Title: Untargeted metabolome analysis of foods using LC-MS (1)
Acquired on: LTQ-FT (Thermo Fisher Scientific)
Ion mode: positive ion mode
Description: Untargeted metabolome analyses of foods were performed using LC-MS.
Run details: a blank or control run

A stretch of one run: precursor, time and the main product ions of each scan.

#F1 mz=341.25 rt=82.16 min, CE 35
108.95/2, 148.95/4, 169.08/8, 178.92/3, 209.11/4, 215.26/3, 218.27/4, 231.70/3, 245.14/4, 246.29/4, 247.02/4, 248.27/5, 258.24/5, 293.27/47, 297.33/3, 300.34/4, 306.02/11, 306.85/4, 311.09/22, 324.29/100, 325.44/8, 333.41/3

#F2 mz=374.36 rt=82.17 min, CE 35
122.00/4, 199.98/3, 225.14/4, 311.04/3, 312.13/3, 324.72/3, 326.46/100, 338.41/8, 356.40/59, 364.90/2

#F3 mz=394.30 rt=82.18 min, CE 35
112.03/43, 121.00/11, 212.27/11, 245.94/11, 257.35/15, 269.15/11, 296.20/9, 309.12/18, 310.52/8, 320.07/30, 323.58/37, 335.14/18, 341.66/17, 349.57/4, 353.22/16, 358.31/28, 376.22/44, 377.39/100

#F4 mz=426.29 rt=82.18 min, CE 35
147.01/5, 171.01/4, 223.25/4, 245.26/6, 269.22/8, 281.26/8, 285.17/3, 286.21/5, 301.19/10, 328.26/7, 334.30/6, 349.25/12, 353.08/4, 357.21/6, 377.03/8, 384.72/3, 390.63/5, 392.15/3, 394.22/4, 395.17/5, 408.34/100, 410.98/7

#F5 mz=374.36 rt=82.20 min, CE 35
121.91/2, 266.22/2, 279.12/2, 280.28/3, 312.27/3, 325.21/2, 326.43/100, 338.52/6, 356.45/50

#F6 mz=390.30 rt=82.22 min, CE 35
323.23/4, 341.33/100, 355.18/2, 359.17/11, 372.54/4, 373.31/2

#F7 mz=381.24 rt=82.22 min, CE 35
230.92/2, 247.12/2, 252.77/3, 277.55/2, 293.25/3, 309.15/3, 311.22/2, 319.40/4, 325.04/2, 335.32/3, 336.92/5, 340.08/4, 353.87/4, 363.26/100, 364.39/4

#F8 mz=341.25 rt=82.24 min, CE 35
108.94/4, 240.29/2, 307.14/3, 325.24/100, 326.17/4

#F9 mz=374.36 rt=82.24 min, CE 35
280.38/4, 312.37/4, 325.13/3, 326.33/100, 329.14/2, 338.40/9, 356.39/55, 357.33/3

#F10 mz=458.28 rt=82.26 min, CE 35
176.17/7, 203.28/6, 233.29/15, 250.19/31, 290.12/6, 309.12/9, 331.24/34, 346.46/9, 368.02/24, 372.35/16, 388.61/8, 395.35/8, 407.50/9, 409.17/23, 411.87/15, 423.31/100, 427.09/30, 435.14/24, 439.59/36, 440.35/54, 441.11/22

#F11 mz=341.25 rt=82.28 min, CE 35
248.95/5, 307.17/4, 325.23/100

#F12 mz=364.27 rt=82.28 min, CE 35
127.04/8, 135.02/8, 141.08/8, 146.97/10, 167.43/8, 171.30/8, 177.14/12, 196.02/15, 235.41/12, 237.09/18, 241.43/8, 251.16/19, 252.40/7, 258.85/8, 277.24/16, 297.40/12, 307.09/7, 333.31/7, 340.76/17, 346.23/100, 347.03/51, 355.14/26

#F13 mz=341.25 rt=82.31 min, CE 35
120.91/2, 135.11/3, 146.95/3, 247.28/6, 305.42/2, 323.30/100

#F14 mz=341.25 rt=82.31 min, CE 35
307.09/7, 325.23/100, 326.30/2

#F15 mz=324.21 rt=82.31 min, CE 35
212.04/2, 268.15/100

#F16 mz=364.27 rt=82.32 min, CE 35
127.00/34, 142.73/18, 149.03/26, 167.13/25, 170.88/36, 174.92/33, 179.29/33, 192.25/44, 224.43/12, 237.02/35, 259.09/88, 294.31/50, 295.50/9, 298.73/100, 315.02/46, 318.61/12, 319.54/80, 328.75/13, 333.12/29, 346.13/77, 347.18/52, 356.09/41

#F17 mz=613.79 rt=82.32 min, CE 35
220.94/12, 262.96/12, 358.18/11, 371.43/17, 391.33/18, 439.01/11, 453.15/16, 463.51/19, 465.25/22, 503.65/17, 507.10/10, 508.38/20, 512.64/23, 547.11/11, 559.93/55, 566.00/12, 567.64/14, 576.04/14, 595.54/100, 596.41/84, 597.22/19, 613.86/12

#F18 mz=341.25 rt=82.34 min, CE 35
121.02/3, 210.97/2, 247.26/4, 299.34/3, 305.24/2, 323.36/100, 341.29/2

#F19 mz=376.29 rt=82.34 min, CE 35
201.59/3, 225.10/3, 227.13/5, 235.16/3, 251.06/5, 295.34/5, 310.90/7, 313.37/7, 316.16/4, 319.09/4, 323.19/5, 325.24/4, 327.28/100, 328.66/8, 331.38/7, 334.44/5, 340.33/5, 341.24/73, 345.34/6, 357.46/18, 358.33/11, 359.10/61

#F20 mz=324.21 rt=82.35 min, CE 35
212.13/3, 268.22/100

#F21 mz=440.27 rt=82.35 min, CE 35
162.01/6, 203.19/14, 206.13/17, 224.68/9, 231.19/21, 245.19/10, 273.36/13, 277.20/6, 306.82/7, 351.31/6, 356.20/6, 381.31/9, 386.75/7, 391.39/8, 394.36/10, 395.80/8, 396.66/15, 399.26/25, 405.08/23, 422.04/100, 424.36/12, 430.91/8

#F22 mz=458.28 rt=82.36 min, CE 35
171.06/7, 196.98/7, 199.43/9, 226.86/15, 242.31/15, 249.07/8, 305.03/13, 319.12/10, 353.20/13, 369.37/8, 387.02/8, 390.15/10, 391.54/13, 394.49/9, 412.07/33, 413.38/7, 416.69/7, 422.25/29, 423.23/13, 426.97/17, 440.08/100, 441.21/54

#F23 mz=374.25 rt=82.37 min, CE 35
117.12/10, 136.90/8, 140.98/4, 158.35/11, 165.21/20, 168.88/5, 174.94/7, 193.16/4, 211.23/4, 216.83/5, 231.36/11, 251.49/9, 284.05/3, 285.20/14, 309.15/4, 313.73/3, 325.29/11, 327.22/41, 332.53/5, 341.32/100, 357.43/32, 358.94/95

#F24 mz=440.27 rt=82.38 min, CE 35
126.97/8, 195.29/9, 211.32/13, 235.19/13, 251.55/7, 281.13/7, 283.06/9, 326.29/17, 353.50/8, 375.07/8, 378.50/9, 386.69/17, 391.65/15, 394.52/7, 403.97/12, 404.93/7, 409.04/10, 409.94/43, 422.11/100, 423.30/35, 424.15/10, 432.36/25

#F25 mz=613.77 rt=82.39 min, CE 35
213.01/22, 313.92/12, 341.37/19, 376.05/36, 384.32/8, 398.58/19, 433.38/10, 466.88/8, 476.15/10, 508.56/9, 534.39/9, 553.60/24, 568.41/10, 595.28/100

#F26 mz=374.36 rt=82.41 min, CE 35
122.94/7, 134.94/3, 150.67/3, 155.15/6, 161.03/6, 172.80/7, 180.88/4, 193.51/4, 212.58/6, 227.84/4, 276.01/8, 277.50/6, 279.40/8, 280.31/6, 308.43/9, 323.47/4, 327.17/30, 331.28/3, 341.30/100, 345.03/7, 358.41/50, 359.20/41

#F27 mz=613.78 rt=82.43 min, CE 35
304.94/46, 352.27/27, 368.19/28, 369.25/31, 439.70/10, 445.26/13, 497.51/28, 509.69/12, 553.45/63, 595.61/76, 596.38/100

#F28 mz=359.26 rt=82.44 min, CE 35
239.08/2, 247.10/8, 251.24/29, 265.27/12, 303.21/4, 315.08/4, 323.01/6, 328.18/2, 340.69/16, 341.40/100

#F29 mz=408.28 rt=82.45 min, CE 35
145.37/9, 165.03/19, 174.91/6, 211.04/12, 257.05/21, 264.92/24, 267.05/11, 273.00/12, 306.80/9, 311.85/10, 323.15/42, 332.48/8, 341.30/64, 351.60/8, 353.21/7, 354.02/7, 359.34/14, 372.96/31, 385.19/6, 390.04/100, 390.98/21, 393.27/26

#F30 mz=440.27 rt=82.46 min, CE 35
161.07/14, 185.14/11, 188.91/17, 213.13/11, 230.76/14, 281.18/9, 295.28/18, 319.17/13, 320.33/14, 334.88/10, 346.36/14, 353.21/20, 373.37/27, 381.36/10, 387.20/23, 394.44/10, 395.34/9, 399.01/17, 409.47/10, 413.02/14, 422.33/100, 423.14/12

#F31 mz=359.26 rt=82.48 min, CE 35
136.98/2, 246.96/2, 251.33/25, 265.27/16, 315.27/4, 323.36/7, 340.66/15, 341.31/100, 342.24/3

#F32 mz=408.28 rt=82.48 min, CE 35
135.16/6, 139.00/5, 147.30/8, 207.28/19, 265.22/13, 285.33/9, 295.31/8, 314.40/17, 318.94/25, 323.33/22, 337.52/29, 341.17/46, 350.27/6, 355.39/7, 356.82/19, 359.28/33, 360.11/15, 372.25/19, 373.29/7, 390.23/100, 391.14/17, 398.40/37

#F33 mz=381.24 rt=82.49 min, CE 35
293.22/2, 322.97/3, 329.96/3, 335.18/5, 345.44/5, 363.23/100, 372.29/2

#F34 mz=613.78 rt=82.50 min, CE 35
371.50/10, 401.21/7, 413.39/27, 445.61/39, 464.23/56, 481.16/21, 485.22/24, 508.48/9, 515.70/18, 533.74/61, 551.45/24, 563.98/27, 569.14/65, 583.88/67, 595.18/70, 596.26/100, 597.66/10

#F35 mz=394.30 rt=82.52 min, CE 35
167.10/16, 170.89/18, 177.33/12, 198.21/11, 235.38/13, 260.40/13, 264.24/7, 277.28/13, 281.06/9, 302.79/42, 327.30/17, 334.31/21, 337.39/10, 341.26/44, 348.21/10, 356.38/30, 362.97/37, 366.21/27, 376.27/100, 377.11/29, 377.78/17, 394.25/33

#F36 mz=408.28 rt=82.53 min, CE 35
145.14/10, 160.91/9, 164.91/18, 209.29/16, 230.06/11, 250.35/14, 265.32/21, 271.03/17, 315.07/10, 323.45/11, 336.26/12, 341.35/58, 343.11/12, 355.12/24, 359.13/44, 362.99/14, 367.08/29, 373.06/24, 377.12/21, 390.36/100, 391.19/33, 399.92/9

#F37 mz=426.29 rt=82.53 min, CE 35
202.95/8, 243.15/16, 257.02/5, 263.40/9, 265.80/8, 284.00/12, 301.05/5, 312.35/9, 314.05/12, 324.09/8, 338.55/6, 339.69/10, 358.93/6, 372.73/6, 377.47/23, 379.98/6, 390.44/37, 391.20/8, 403.37/10, 408.03/100, 408.74/19, 416.80/16

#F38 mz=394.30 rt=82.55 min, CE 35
238.13/47, 243.00/14, 257.35/30, 258.89/14, 271.27/6, 280.27/16, 323.36/13, 327.22/16, 341.16/43, 344.94/13, 352.13/29, 358.28/28, 376.43/66, 377.38/100

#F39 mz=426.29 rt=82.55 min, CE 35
174.99/10, 227.45/12, 242.04/8, 252.24/11, 254.06/5, 255.88/6, 269.07/10, 287.43/5, 297.25/18, 305.23/6, 306.43/5, 314.22/9, 319.07/7, 327.01/7, 333.05/14, 359.49/24, 366.36/5, 383.35/20, 385.31/8, 395.21/32, 398.18/6, 408.14/100

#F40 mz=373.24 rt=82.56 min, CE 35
169.23/3, 173.14/5, 174.98/2, 187.10/3, 188.92/3, 197.05/4, 199.07/5, 216.97/2, 218.98/5, 225.16/3, 229.03/6, 265.04/18, 279.27/57, 281.22/24, 283.00/3, 311.42/3, 323.49/5, 327.40/6, 337.32/20, 355.11/100, 363.83/9

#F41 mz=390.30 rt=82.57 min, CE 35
341.35/100, 355.33/5, 359.04/4, 372.99/2

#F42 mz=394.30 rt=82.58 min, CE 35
187.46/48, 215.18/17, 230.11/12, 254.36/11, 271.19/30, 323.00/39, 324.94/14, 338.34/60, 340.29/18, 341.41/100, 345.04/8, 348.60/14, 352.94/35, 359.36/17, 360.39/9, 376.12/95, 377.31/9, 384.61/13

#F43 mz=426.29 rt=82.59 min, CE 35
223.01/6, 234.32/6, 263.16/9, 270.22/5, 281.18/10, 282.15/4, 290.58/4, 298.33/5, 300.29/4, 306.01/7, 313.03/6, 325.50/7, 327.25/5, 364.53/8, 366.48/5, 380.28/6, 385.33/7, 391.21/8, 407.34/11, 408.11/100, 411.25/14, 416.84/22

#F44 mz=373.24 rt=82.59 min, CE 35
111.16/5, 135.22/6, 143.17/4, 173.05/8, 197.13/5, 211.30/4, 215.10/6, 239.22/4, 251.22/3, 265.03/22, 265.65/3, 279.27/68, 281.16/21, 283.36/6, 295.42/5, 327.29/8, 337.31/11, 339.07/6, 344.90/4, 352.40/3, 355.16/100, 363.79/9

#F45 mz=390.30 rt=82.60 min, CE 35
341.34/100, 355.15/3, 358.94/7, 369.76/2, 372.15/5, 373.10/3

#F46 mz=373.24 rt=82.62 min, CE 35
150.99/4, 156.93/9, 160.92/7, 175.01/5, 187.16/7, 195.29/4, 225.22/6, 228.32/3, 243.21/6, 260.72/4, 261.38/5, 265.11/6, 267.34/5, 279.36/74, 281.31/16, 283.37/9, 311.26/4, 327.43/5, 337.46/10, 339.42/4, 355.27/100, 364.67/6

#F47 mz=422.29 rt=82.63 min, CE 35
127.03/15, 134.95/7, 145.06/14, 172.96/8, 177.14/11, 223.19/10, 229.03/7, 240.18/6, 243.19/8, 248.98/7, 265.35/100, 273.21/14, 292.15/17, 338.78/11, 344.35/23, 354.99/14, 355.60/30, 369.29/13, 373.15/27, 381.73/21, 404.28/34, 405.12/40

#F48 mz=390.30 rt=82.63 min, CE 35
332.34/3, 341.29/100, 355.24/5, 359.17/3, 372.62/4

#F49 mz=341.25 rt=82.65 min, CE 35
247.36/2, 307.04/6, 325.30/100

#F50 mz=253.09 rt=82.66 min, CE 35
113.04/8, 129.00/8, 140.82/15, 150.97/38, 152.03/7, 152.95/6, 154.15/11, 155.06/9, 160.96/24, 167.10/14, 194.97/6, 198.22/6, 207.10/18, 211.09/27, 217.23/35, 224.50/7, 225.21/14, 232.29/6, 234.04/13, 235.24/100, 238.15/22, 253.29/36

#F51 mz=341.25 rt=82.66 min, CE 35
120.86/4, 135.58/3, 232.43/2, 246.71/4, 248.18/5, 293.14/9, 298.32/4, 306.26/2, 311.12/5, 324.28/100, 325.13/6

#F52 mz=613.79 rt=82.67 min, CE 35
248.08/64, 255.31/23, 256.31/26, 267.06/10, 330.97/18, 353.70/13, 355.06/14, 361.10/20, 400.21/8, 414.13/20, 442.07/18, 455.29/10, 502.03/23, 536.54/43, 551.19/9, 567.39/14, 569.61/13, 581.26/37, 586.70/9, 595.38/75, 596.31/100, 613.96/22

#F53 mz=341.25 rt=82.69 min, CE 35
146.93/3, 247.32/4, 323.28/100

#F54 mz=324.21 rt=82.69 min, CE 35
212.08/2, 268.17/100

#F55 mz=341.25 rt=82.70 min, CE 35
247.07/2, 307.24/5, 325.24/100

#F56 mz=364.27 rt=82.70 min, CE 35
120.89/17, 135.29/7, 141.00/14, 151.28/7, 154.94/17, 156.90/16, 165.13/4, 169.46/4, 181.12/36, 188.65/5, 201.14/12, 249.22/25, 251.15/4, 259.31/16, 293.04/12, 301.08/10, 319.54/5, 321.24/5, 323.14/7, 328.75/20, 346.32/100, 347.04/24

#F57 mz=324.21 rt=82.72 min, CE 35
212.09/3, 268.14/100

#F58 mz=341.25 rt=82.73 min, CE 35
247.31/3, 293.94/5, 297.33/2, 301.20/5, 307.23/11, 325.25/100

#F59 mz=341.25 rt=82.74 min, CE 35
141.04/4, 146.19/2, 156.92/3, 171.23/2, 187.12/2, 232.11/5, 240.32/4, 243.08/2, 261.03/4, 293.18/12, 300.48/2, 311.36/4, 315.31/3, 324.31/100, 325.28/4

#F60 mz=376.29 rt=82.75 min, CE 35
112.74/3, 119.11/4, 125.18/2, 169.18/4, 170.68/3, 215.23/3, 225.32/6, 243.14/5, 275.98/3, 277.22/4, 290.25/6, 305.31/3, 312.81/2, 327.13/19, 330.20/5, 331.40/11, 341.23/100, 346.27/3, 348.18/4, 357.21/8, 358.42/46, 359.11/44

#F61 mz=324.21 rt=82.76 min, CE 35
212.13/3, 268.20/100

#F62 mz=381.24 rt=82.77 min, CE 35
163.17/2, 195.05/3, 209.24/2, 221.26/7, 225.24/3, 281.36/3, 293.42/4, 296.04/2, 311.13/4, 323.20/10, 327.37/5, 335.28/3, 339.70/3, 346.50/4, 353.15/6, 363.27/100, 364.29/5

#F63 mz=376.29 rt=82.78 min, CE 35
124.90/4, 154.98/5, 159.11/3, 197.37/2, 207.09/5, 209.03/5, 231.24/5, 241.55/2, 255.50/4, 268.55/3, 281.08/10, 286.70/4, 291.20/3, 298.39/12, 308.77/2, 327.09/12, 332.96/3, 335.22/8, 341.23/100, 347.70/5, 358.45/34, 359.18/34
